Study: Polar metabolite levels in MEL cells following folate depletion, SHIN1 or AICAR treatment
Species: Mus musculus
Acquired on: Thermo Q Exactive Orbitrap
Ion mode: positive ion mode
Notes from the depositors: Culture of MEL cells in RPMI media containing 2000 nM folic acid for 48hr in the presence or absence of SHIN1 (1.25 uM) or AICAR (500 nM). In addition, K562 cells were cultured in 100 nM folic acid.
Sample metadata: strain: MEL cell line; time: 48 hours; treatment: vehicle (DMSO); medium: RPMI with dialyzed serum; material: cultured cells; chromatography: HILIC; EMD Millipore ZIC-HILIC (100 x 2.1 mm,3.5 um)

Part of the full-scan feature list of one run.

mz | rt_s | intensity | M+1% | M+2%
480.857 | 1087 | 1.3e6 | 11 | 10
396.875 | 1087 | 1.0e6 | 6 | -
542.858 | 1087 | 9.8e5 | 8 | 7
584.759 | 1087 | 8.9e5 | - | -
228.910 | 1087 | 6.3e5 | - | -
602.796 | 1087 | 4.7e5 | - | -
664.796 | 1087 | 4.3e5 | - | -
690.723 | 1087 | 4.3e5 | - | -
686.777 | 1087 | 4.1e5 | - | -
668.741 | 1087 | 3.5e5 | - | -
708.760 | 1087 | 3.4e5 | - | -
624.751 | 1087 | 3.3e5 | - | -
730.742 | 1087 | 3.1e5 | - | -
776.767 | 1087 | 2.8e5 | - | -
268.902 | 1088 | 1.4e6 | - | -
518.787 | 1088 | 8.6e5 | - | -
540.796 | 1088 | 6.1e5 | 4 | 12
624.777 | 1088 | 3.9e5 | - | -
478.795 | 1090 | 1.8e6 | 5 | 16
562.778 | 1090 | 4.8e5 | - | -
456.813 | 1090 | 1.0e6 | 6 | 17
428.797 | 1091 | 1.5e6 | - | -
434.831 | 1091 | 1.3e6 | 5 | -
494.769 | 1091 | 1.1e6 | 5 | 26
496.832 | 1091 | 8.1e5 | 9 | 16
412.848 | 1091 | 6.8e5 | - | -
558.831 | 1091 | 6.4e5 | - | -
518.813 | 1091 | 6.1e5 | - | -
472.787 | 1091 | 6.0e5 | - | -
534.761 | 1091 | 5.8e5 | - | -
580.813 | 1091 | 5.5e5 | - | -
600.733 | 1091 | 4.8e5 | - | -
534.787 | 1091 | 4.7e5 | - | -
96.928 | 1091 | 4.5e5 | - | -
662.734 | 1091 | 3.4e5 | - | -
556.769 | 1091 | 3.4e5 | - | -
702.751 | 1091 | 3.3e5 | - | -
578.751 | 1091 | 3.2e5 | - | -
618.769 | 1091 | 2.9e5 | - | -
252.896 | 1091 | 2.8e5 | - | -
346.851 | 1091 | 2.7e5 | - | -
680.769 | 1091 | 2.6e5 | - | -
640.751 | 1091 | 2.5e5 | - | -
240.887 | 1093 | 5.0e5 | - | -
616.707 | 1093 | 3.0e5 | - | -
430.795 | 1093 | 3.3e5 | - | -
328.866 | 1094 | 9.3e5 | - | -
510.743 | 1094 | 8.2e5 | 6 | 32
450.805 | 1094 | 8.0e5 | 5 | -
284.876 | 1094 | 5.9e5 | - | -
574.806 | 1094 | 5.3e5 | - | -
512.805 | 1094 | 5.2e5 | 8 | 23
596.788 | 1094 | 3.5e5 | - | -
160.894 | 1094 | 3.0e5 | - | -
550.736 | 1094 | 2.7e5 | - | -
366.822 | 1096 | 1.4e6 | 5 | 24
444.771 | 1096 | 7.6e5 | - | -
526.717 | 1096 | 5.0e5 | 8 | -
80.954 | 1096 | 4.6e5 | - | -
488.761 | 1096 | 4.6e5 | 8 | 34
244.884 | 1096 | 4.4e5 | - | -
162.906 | 1096 | 3.3e5 | - | -
612.761 | 1096 | 2.9e5 | - | -
160.907 | 1096 | 2.4e5 | - | -
428.822 | 1096 | 6.0e5 | - | -
404.778 | 1097 | 1.3e6 | 4 | 31
96.928 | 1097 | 1.1e6 | - | -
344.840 | 1097 | 9.0e5 | 4 | 24
466.779 | 1097 | 6.6e5 | 6 | 28
528.780 | 1097 | 5.4e5 | 7 | 28
590.780 | 1097 | 4.5e5 | - | -
550.761 | 1097 | 3.1e5 | - | -
446.769 | 1097 | 2.6e5 | - | -
460.745 | 1097 | 4.5e5 | 3 | 34
260.858 | 1099 | 1.0e6 | - | -
504.735 | 1099 | 4.0e5 | 3 | 36
628.735 | 1099 | 3.3e5 | - | -
262.856 | 1099 | 2.5e5 | - | -
566.734 | 1099 | 2.5e5 | - | -
300.812 | 1099 | 1.5e6 | - | -
382.796 | 1099 | 1.4e6 | 5 | 27
420.752 | 1099 | 7.6e5 | 6 | 41
444.796 | 1099 | 6.1e5 | 8 | 32
482.753 | 1099 | 3.8e5 | 14 | 47
542.691 | 1099 | 3.3e5 | - | -
398.770 | 1100 | 8.3e5 | 5 | 38
360.814 | 1100 | 8.0e5 | 5 | 32
138.920 | 1100 | 4.8e5 | - | -
544.754 | 1100 | 4.3e5 | 7 | 44
606.754 | 1100 | 4.3e5 | - | -
644.710 | 1100 | 2.8e5 | - | -
164.898 | 1100 | 2.4e5 | - | -
354.780 | 1101 | 1.2e6 | - | -
520.710 | 1101 | 2.5e5 | 3 | 39
436.726 | 1103 | 3.3e5 | 3 | 46
314.788 | 1104 | 2.1e6 | - | -
232.842 | 1104 | 1.5e6 | - | -
276.832 | 1104 | 1.2e6 | 2 | 30
376.788 | 1104 | 7.8e5 | 5 | 33
316.786 | 1104 | 6.9e5 | 3 | 15
460.771 | 1104 | 5.5e5 | - | -
180.872 | 1104 | 4.9e5 | - | -
356.778 | 1104 | 4.3e5 | 2 | -
234.840 | 1104 | 4.3e5 | - | -
370.754 | 1104 | 4.3e5 | - | -
622.727 | 1104 | 3.2e5 | - | -
498.727 | 1104 | 3.2e5 | - | -
476.745 | 1104 | 3.0e5 | - | -
560.727 | 1104 | 2.7e5 | - | -
338.832 | 1104 | 2.6e5 | - | -
414.744 | 1106 | 3.6e5 | 3 | 42
277.095 | 1110 | 2.5e5 | - | -
243.981 | 1112 | 5.0e5 | 5 | -
128.107 | 1112 | 3.8e5 | - | -
198.923 | 1113 | 2.4e5 | - | -
252.049 | 1118 | 3.0e5 | - | -
251.055 | 1119 | 2.7e5 | - | -
72.081 | 1134 | 4.4e5 | 6 | -
89.107 | 1134 | 4.2e5 | - | -
250.892 | 1134 | 3.3e5 | - | -
213.099 | 1146 | 7.3e5 | 11 | -
128.107 | 1146 | 5.4e5 | 8 | -
214.091 | 1146 | 4.7e5 | - | -
276.196 | 1161 | 5.1e5 | - | -
89.107 | 1164 | 3.2e5 | - | -
171.149 | 1167 | 1.0e6 | - | -
234.077 | 1170 | 9.8e5 | - | -
194.085 | 1172 | 3.8e5 | - | -
239.139 | 1184 | 9.2e5 | 14 | -
136.062 | 1193 | 5.8e5 | - | -
123.055 | 1193 | 5.5e5 | - | -
113.071 | 1197 | 3.4e5 | 6 | -
98.071 | 1197 | 2.6e5 | - | -
144.982 | 1199 | 2.5e5 | - | -
